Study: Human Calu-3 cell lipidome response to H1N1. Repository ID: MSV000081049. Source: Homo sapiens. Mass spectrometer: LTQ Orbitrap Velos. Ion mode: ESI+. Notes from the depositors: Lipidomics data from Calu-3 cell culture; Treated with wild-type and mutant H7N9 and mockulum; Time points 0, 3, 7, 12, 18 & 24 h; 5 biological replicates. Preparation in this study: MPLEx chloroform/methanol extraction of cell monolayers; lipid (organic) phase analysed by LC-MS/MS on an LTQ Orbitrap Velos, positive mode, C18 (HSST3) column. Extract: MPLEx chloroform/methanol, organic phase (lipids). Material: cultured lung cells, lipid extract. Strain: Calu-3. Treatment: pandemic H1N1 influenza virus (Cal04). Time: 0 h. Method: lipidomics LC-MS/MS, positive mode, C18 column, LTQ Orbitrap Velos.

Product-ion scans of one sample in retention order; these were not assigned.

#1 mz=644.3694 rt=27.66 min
strong (>30%): 635.4189 627.5491 626.6779 612.5341 602.0088 600.7200 586.2888 585.3110 559.2994 543.5087 540.1592 526.1022 459.2059 407.1856 357.0393
medium (5-30%): 638.2261 628.5332 527.3885 518.9744 502.1001 373.3755 257.1925

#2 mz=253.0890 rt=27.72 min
strong (>30%): 235.1528 210.9865 194.9810 193.1103
medium (5-30%): 217.1875 207.1856 197.1997 177.1194 175.0633 151.1272
weak (<5%): 236.2001 209.0876 208.0263 179.2086 169.0478 163.0675 159.1807 155.0919 147.1519 123.1162 113.1474 111.1213

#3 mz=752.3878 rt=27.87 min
strong (>30%): 752.3868 562.2513
medium (5-30%): 709.3656 530.2615
weak (<5%): 708.3599 695.3155 694.3459 654.4984 652.2990 563.2573 548.2717 546.2562 477.2736 340.1268 245.1144 213.1246 191.1425 184.0730

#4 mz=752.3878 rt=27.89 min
strong (>30%): 752.3838 562.2705 530.2745
medium (5-30%): 709.4031 708.4059 695.3357
weak (<5%): 737.4845 736.6238 735.8920 734.8556 724.4515 696.3435 694.4016 654.6300 653.5577 563.3235 559.3833 548.2860 546.2716 531.2679 477.3128 340.1514

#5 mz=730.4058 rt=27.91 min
strong (>30%): 702.4003 674.4235 524.2853 496.3425
medium (5-30%): 713.5769 712.4167 686.4062 684.5339 671.5272 670.1593 656.5082 646.3008 645.1311 618.2332 562.3300 540.4000 383.2982 266.1931 207.1118 184.1100
weak (<5%): 694.7941 468.3088

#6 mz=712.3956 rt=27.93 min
strong (>30%): 684.4381 656.4211
medium (5-30%): 695.0477 628.4038 627.1399 600.4576 522.3406 520.2938 325.3109 203.1250 191.0975
weak (<5%): 693.8163 670.3433 668.7799 653.6262 652.7457 651.8762 614.3873 611.7252 494.2477 454.3959 452.3189

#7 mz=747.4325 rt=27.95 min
strong (>30%): 184.0801
medium (5-30%): 731.7036 730.7271 729.8243 563.6880 185.0187
weak (<5%): 712.1044 692.4349 689.1720 688.0951 679.7551 650.7296 486.3473

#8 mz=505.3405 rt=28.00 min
strong (>30%): 496.8999 489.1351 488.4175 487.5478
medium (5-30%): 473.2562 470.9942 469.5276 462.1159 460.5027 447.0315 445.2410 444.5384 431.2746 427.2212 420.6913 415.2785 389.2799 375.2573 365.2286 354.9047 283.1302
weak (<5%): 417.2793

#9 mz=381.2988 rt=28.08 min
strong (>30%): 363.2427
medium (5-30%): 364.3009 345.2760 340.1475 325.3492 323.1279 321.1683 318.0344 269.1184 253.2137 239.1306
weak (<5%): 335.3425 303.0652 295.9876 267.2563 221.1852 181.0786 179.2207 143.0863

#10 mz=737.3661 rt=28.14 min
strong (>30%): 694.3878
weak (<5%): 720.3778 680.4647 639.6071 545.2828

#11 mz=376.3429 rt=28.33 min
strong (>30%): 358.2330
medium (5-30%): 360.1535 359.1858 341.2878 335.3656 334.2741 333.1729 332.1193 331.4088 321.0638 319.1462 318.1200 290.8278 290.1534 287.9806 270.1819 244.0049 237.0391 229.0366 215.9355 209.1950 151.0379

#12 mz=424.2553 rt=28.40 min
strong (>30%): 407.3265 406.2523 368.2229
medium (5-30%): 389.2532 380.2148 367.2110 366.1659 328.9799 312.1198 292.0833
weak (<5%): 408.1034 397.1860 396.3998 392.4280 388.2800 383.3288 382.3188 378.4151 337.3212 311.1714 304.2683 233.9883

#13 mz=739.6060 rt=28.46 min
strong (>30%): 721.5773 696.4987 680.7576 679.4325 654.1650 641.5743
medium (5-30%): 722.5532 709.8884 704.1881 703.1915 695.2174 693.5081 681.6132 645.7094 629.4064 610.2177 573.5055 554.3826 549.3283 542.9644 522.4055 454.8490

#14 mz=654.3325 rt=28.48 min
strong (>30%): 637.5187 636.2205 550.1002
medium (5-30%): 644.7765 623.2718 618.3220 610.1538 596.2604 594.3148 591.4871 580.3727 570.4225 569.1802 567.4044 565.2964 553.2591 549.2215 534.3040 447.2901 411.1537 397.3950 167.0918

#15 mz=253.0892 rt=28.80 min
strong (>30%): 235.2321 211.0283 195.0710 193.0215
medium (5-30%): 217.2224 207.2182 176.8860 175.0536 169.0493 165.1336
weak (<5%): 236.1124 209.0381 197.2151 181.1343 167.1991 155.1786 137.1771 125.1468 123.1198 115.0976 99.0409 95.1266

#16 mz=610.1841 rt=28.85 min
strong (>30%): 355.0693
medium (5-30%): 418.9951 415.0354 400.9830 299.0608 285.0091 281.0504 239.0945 221.0838 149.0445
weak (<5%): 373.0793 344.9768 266.9973 167.0549

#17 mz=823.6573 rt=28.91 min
strong (>30%): 423.2899
medium (5-30%): 805.5966 764.6625 725.6477 423.9347
weak (<5%): 806.7347 780.2017 640.5565 184.0524

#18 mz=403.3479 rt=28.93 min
strong (>30%): 385.3237 384.3465 367.3191
medium (5-30%): 366.3257 357.4053
weak (<5%): 383.3642 365.2942 343.2781 329.1520 304.2993 285.2068 276.2599 273.2240 258.2524 255.2093 247.1544 233.1846 230.1414 219.2170 177.1393 176.0848 175.1595

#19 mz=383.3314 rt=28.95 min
strong (>30%): 365.3791 325.2539
medium (5-30%): 355.2497 354.1060 347.1418 323.1975 317.3084 295.1814 257.2746 245.2885 243.1351 229.1677 227.2141 218.0809
weak (<5%): 327.0108 310.9236 304.1795 206.0305 188.1794 177.0766 137.0944 135.1158

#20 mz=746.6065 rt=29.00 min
strong (>30%): 729.5769 219.1368 184.0206
medium (5-30%): 728.6576 673.3890 547.3008 504.3574 220.1018
weak (<5%): 738.3607 727.3489 687.5361 686.4879 661.2266 625.7163 624.0750 605.4581 561.4611 560.5703 518.1240 400.2600 184.8747

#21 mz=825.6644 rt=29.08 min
strong (>30%): 425.3708 424.3088 423.3987
medium (5-30%): 808.5753 807.6172 767.6105 766.6765 765.6094 740.7489 640.5720
weak (<5%): 802.6012 790.1577 789.0016 781.6040 727.7996 722.4222 714.6331 685.3397 634.7941 618.7537 607.1381 385.3682

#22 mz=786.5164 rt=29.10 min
strong (>30%): 786.5222 183.9727
medium (5-30%): 768.6761 744.2708 742.8864 728.5227 727.8380 701.6794 601.6866 579.7488 503.0984
weak (<5%): 778.4147 769.5336 754.4706 751.5979 745.1288 720.0883 705.1898 688.7731 544.5162 368.3585 184.9688

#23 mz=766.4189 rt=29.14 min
strong (>30%): 766.4177 668.4722 184.0730
medium (5-30%): 707.4966 548.2464 327.1738 291.2323 146.9822 133.0859
weak (<5%): 764.0923 568.7756 500.2645 440.1200 414.4819 325.0146 292.8341 255.9451 253.9254 247.2039 164.0071 149.0939

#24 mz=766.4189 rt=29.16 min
strong (>30%): 749.5498 668.4240
medium (5-30%): 748.4153 708.4493 707.4309 705.5442 680.9240 625.5396 548.3265 482.3293 184.0548
weak (<5%): 757.3306 731.4489 730.2178 728.6726 722.3394 714.5635 706.5726 690.5037 681.7227 581.3483 496.3455

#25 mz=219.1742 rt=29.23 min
strong (>30%): 201.0412 163.0350 145.1022
medium (5-30%): 186.0179 177.0753 175.1931 158.9907 157.1595 123.1511 107.1418 89.0823
weak (<5%): 203.1637 195.8391 183.1823 175.9376 146.9800 140.9791 69.0366

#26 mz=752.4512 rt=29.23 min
strong (>30%): 752.4521 533.2799 371.1766 370.1734 315.1140 314.1107 220.1774 219.1740 152.0065
medium (5-30%): 562.2532 534.2833 532.2771 372.1787 316.1162 242.1593 241.1557 186.0969 185.0934 184.0729 153.0106
weak (<5%): 221.1805 163.1120

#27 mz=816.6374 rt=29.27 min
strong (>30%): 799.7921
medium (5-30%): 798.6188 780.6893 772.7595 758.4867 757.6956 755.5884 718.6962 716.5153 676.6525 631.6033 533.3216 184.0675
weak (<5%): 801.3582 773.5579 756.6682 652.6155 605.5525 561.3698 459.2684 309.2942 265.2034

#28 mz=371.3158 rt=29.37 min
strong (>30%): 355.0336 328.9590 259.0851 241.0981
medium (5-30%): 354.1650 353.1558 310.9177 194.9764 146.9852 128.9719
weak (<5%): 313.3440 294.9359 268.2079 111.0923

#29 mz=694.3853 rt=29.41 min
strong (>30%): 546.3162 545.3449
medium (5-30%): 676.4783 577.3230 263.0630 184.0470
weak (<5%): 685.0367 678.6991 677.6039 675.5276 652.3600 650.0702 636.1318 578.3091 518.6533 517.4744 513.3293 505.5422 485.4723 483.5092 473.1446 267.0589

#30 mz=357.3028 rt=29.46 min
strong (>30%): 316.8575 267.9673 115.0389
medium (5-30%): 326.8531 227.9251
weak (<5%): 317.8591 298.8459 287.0067 279.9579 237.9201 133.0495

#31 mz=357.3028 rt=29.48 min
strong (>30%): 339.2363 245.2108 115.0726
medium (5-30%): 340.2881 325.2317 321.2519 291.1763 283.3168 227.2170 133.0684 113.1483
weak (<5%): 322.3928 301.2287 299.0263 297.2792 269.1104 249.2007 247.2959 244.0657 213.2498 136.8316 125.0495

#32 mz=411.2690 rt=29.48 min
strong (>30%): 355.2026 231.0777 217.0176 175.0152
medium (5-30%): 411.2648 369.1243 329.2420 327.0775 125.1323
weak (<5%): 299.1392 287.1399

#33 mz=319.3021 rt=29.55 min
strong (>30%): 301.2144
medium (5-30%): 302.1648 287.2777 277.3082 273.1552 263.1705 259.0959 231.2004 221.2252 208.9548 191.1271 189.1435 165.1314 151.1535
weak (<5%): 276.1741 275.1615 245.2362 219.1412 205.2552 177.1363 137.1010 121.0313

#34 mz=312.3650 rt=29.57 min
strong (>30%): 240.1703
medium (5-30%): 294.2494 256.2723 239.1679 222.1252
weak (<5%): 295.1671 276.2660 238.3005 137.1418 96.0867

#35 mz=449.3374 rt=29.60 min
strong (>30%): 431.3752
medium (5-30%): 440.0989 432.2504 418.1489 417.4280 408.2853 393.1691 389.3958 375.0024 371.1251 364.9538 364.1539 361.3221 351.2775 347.0764 337.1818 335.3370 267.2099 261.0660 255.2123 242.9803 123.1353

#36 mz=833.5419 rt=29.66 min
strong (>30%): 219.1740 184.0729
medium (5-30%): 770.5103 746.4773 552.3401 334.1735 185.0766 163.1122
weak (<5%): 711.3255 710.2067 698.1731 685.7213 573.2851 534.1583 511.3769 487.0228 448.3856 353.2982 209.0428 152.0112

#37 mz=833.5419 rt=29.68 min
strong (>30%): 770.4293 704.2755
medium (5-30%): 816.7540 815.6322 775.6132 774.8353 760.3942 747.2493 746.4930 745.5958 686.4263 667.3673 648.5669 623.6206 552.5848 550.2448 504.1242 475.1908 355.1029 279.1257 219.2034 183.9619

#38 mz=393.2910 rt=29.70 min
strong (>30%): 281.0849 280.0757 150.9709 149.9223 148.9293
medium (5-30%): 375.2711 337.1112 279.1036 263.1514 262.1718 261.2527 169.0772 167.9519 166.9680 114.0932 113.1179 71.0225
weak (<5%): 376.2908 365.7707 352.2495 351.2642 154.9459

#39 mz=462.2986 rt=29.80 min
strong (>30%): 179.0350 178.0273 162.0087 137.0009
medium (5-30%): 163.0039 138.9927 120.9820
weak (<5%): 121.9775

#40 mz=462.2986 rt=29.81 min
strong (>30%): 177.9396 161.9388
medium (5-30%): 178.9275 136.8787
weak (<5%): 445.2864 444.4608 162.9642 120.9868

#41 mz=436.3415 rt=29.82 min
strong (>30%): 184.0730 124.9997 98.9842
medium (5-30%): 392.2392 391.2907 349.1972 212.9466 210.9494 187.1277 149.0233
weak (<5%): 418.1736 308.7115 150.8309 135.0072 131.8804 101.0790

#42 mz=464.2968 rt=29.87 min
strong (>30%): 181.0331 180.0254 165.0018 164.0067 140.9908 138.9989
medium (5-30%): 162.0085 122.9801
weak (<5%): 179.0358 178.0272 163.0043 150.9863 123.9754

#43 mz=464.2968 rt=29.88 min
strong (>30%): 179.9696 163.9494
medium (5-30%): 446.4005 180.9210 178.9994 178.0674 138.9284
weak (<5%): 447.3408 422.2353 164.9871 162.9024 123.9773

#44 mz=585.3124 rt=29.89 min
strong (>30%): 568.5412 567.3743 300.8428 194.9556
medium (5-30%): 576.7286 566.4572 542.5242 541.5508 536.4799 531.2545 527.3698 525.4552 524.4479 497.3847 472.5311 455.2460 395.2362 385.0401 372.2896 371.2665 358.1581 229.2090

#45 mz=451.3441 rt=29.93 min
strong (>30%): 434.2587 433.2716 394.8682 391.2665
medium (5-30%): 443.2522 423.2885 420.3011 416.6852 415.2851 409.6607 407.2296 406.3033 405.4850 393.1350 392.1542 389.4084 377.3438 347.2352 339.3654 333.1613 245.0013 241.0798

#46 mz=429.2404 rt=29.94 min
strong (>30%): 318.8813
medium (5-30%): 411.2395 371.1805 341.0454 319.8958 208.9769
weak (<5%): 402.0365 310.3744

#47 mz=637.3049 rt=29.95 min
strong (>30%): 581.2422 525.1796
medium (5-30%): 637.3046 469.1172 393.0859 337.0233
weak (<5%): 330.2460 329.2427

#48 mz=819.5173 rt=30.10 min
strong (>30%): 184.0729
medium (5-30%): 185.0769 146.9816 124.9995
weak (<5%): 785.2698 734.2474 685.3025 682.5187 504.7869 443.4889 436.1954 424.1772 409.2515 366.3849 299.3628 248.0973 206.9753 163.8861 90.9862

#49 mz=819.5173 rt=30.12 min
strong (>30%): 760.5416
medium (5-30%): 802.5544 801.8096 801.0361 775.6760 763.2712 759.5485 721.6674 696.6678 651.2715 634.8114 563.3765 535.0226 492.2076 433.3120 184.0490
weak (<5%): 784.3073 761.3323 751.0588 732.5890 675.6610 636.6820

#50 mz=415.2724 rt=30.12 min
strong (>30%): 415.2719
medium (5-30%): 303.1465 302.1442 301.1407
weak (<5%): 344.9764 191.0199 190.0188 189.0155 172.0084 171.0048

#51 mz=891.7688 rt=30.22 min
strong (>30%): 873.9832 805.4625 804.6202
medium (5-30%): 866.2981 855.8839 850.0131 833.5811 832.7711 831.5452 803.4478 782.3551 761.6978 759.3413 706.5447 698.1649 694.4562 631.6289 609.3323 608.0861 607.3601 579.4012 491.3759

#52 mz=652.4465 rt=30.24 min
strong (>30%): 635.3430 369.1829
medium (5-30%): 634.2800 592.3534 368.1064 367.2083 339.1907 311.3508 297.1153 283.1769 269.0998 254.9731 241.0579 227.0075 213.0406 198.9729 184.9097
weak (<5%): 594.3852 579.2994 522.5647 325.0962 172.0106

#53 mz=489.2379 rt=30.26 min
strong (>30%): 487.2254
medium (5-30%): 486.2522 485.2757 480.9625 472.3747 471.4290 470.5534 458.2898 445.2319 441.1875 433.2818 431.1872 369.1373 263.2704 204.7739
weak (<5%): 469.3143 432.3096 430.3260 429.2252 341.8231 323.2160 317.1574

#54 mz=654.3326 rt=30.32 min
strong (>30%): 371.1804
medium (5-30%): 370.1876 264.2682 200.9772 186.9613
weak (<5%): 520.5175 501.3106 475.3241 287.0725 266.8619 255.2267 229.0059 228.9779 223.0930 212.7940 208.0338 150.8933 122.9590

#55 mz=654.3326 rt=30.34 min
strong (>30%): 637.3078 636.3249 371.2116 368.9565
medium (5-30%): 610.3857 598.2272 597.3703 578.3665 568.9715 564.7189 528.5203 474.5594 461.2069 370.0828 283.2426 264.2755 257.0781 255.3123 242.9566 228.9289 214.9247 186.8635

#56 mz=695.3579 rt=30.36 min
strong (>30%): 677.5912 676.7385 639.3040 637.4454 636.2549 635.3919 597.6072 329.2639
medium (5-30%): 686.5736 666.5955 663.5867 610.0322 596.4412 577.5950 533.1567 412.2308 411.2321 409.4374 401.2621 351.2736 330.2604 327.1981

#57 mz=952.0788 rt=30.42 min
strong (>30%): 934.8527 613.3574
medium (5-30%): 935.5054 933.5469 915.7139 894.5236 893.4836 892.4249 867.8175 867.1351 865.5328 790.6700 691.6725 687.5742 685.5496 669.4910 614.4022 582.3510 533.3898 329.2902
weak (<5%): 607.8651 288.0252

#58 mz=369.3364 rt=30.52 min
strong (>30%): 351.2479 339.3724 327.0941 285.2512 267.1823 85.0734
medium (5-30%): 352.2318 323.1634 313.2022 311.1932 309.1674 287.2897 281.1019 259.1271 249.2548 243.2757 233.2125 229.1231 203.1837 189.1812 147.0080 135.0815

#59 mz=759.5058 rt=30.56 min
strong (>30%): 742.4397 219.0624
medium (5-30%): 741.7056 686.2505 605.5588 504.1783 503.0876 430.1405 280.9813 203.1119 183.9560
weak (<5%): 740.9346 703.4119 699.4287 674.2893 630.3918 574.3542 518.1733 429.1380 416.0458 281.9680 177.0268

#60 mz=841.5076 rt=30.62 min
strong (>30%): 823.5883 782.6315 781.4152 780.7888 754.7131 656.5170 623.4348 581.6892
medium (5-30%): 825.2323 824.6155 798.6907 783.8300 769.3766 756.8624 743.6039 655.8083 634.6734 571.3310 557.2279 555.6548 535.5933 506.5632

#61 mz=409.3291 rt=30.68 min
strong (>30%): 391.3638 349.2104
medium (5-30%): 394.0407 392.2327 390.4349 381.4130 366.3360 365.6733 364.7436 353.3929 350.2484 331.3566 323.9014 307.2048 296.8481 295.1644 291.1522 285.2744 265.2994 222.9871 167.0362 149.0301

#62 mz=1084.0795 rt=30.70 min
strong (>30%): 1066.2534 1054.3540 1024.9078 999.3207 768.7207 415.1044
medium (5-30%): 1061.3092 1041.7430 1002.8108 952.5840 866.5352 815.3016 800.3561 774.5074 709.9130 685.3599 639.0938 573.3394 537.8440 534.6582 528.4288 444.8532

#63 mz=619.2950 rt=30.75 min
strong (>30%): 619.2924 589.3102 563.2496
medium (5-30%): 507.1563
weak (<5%): 533.3128 473.3907 417.2276 361.1809
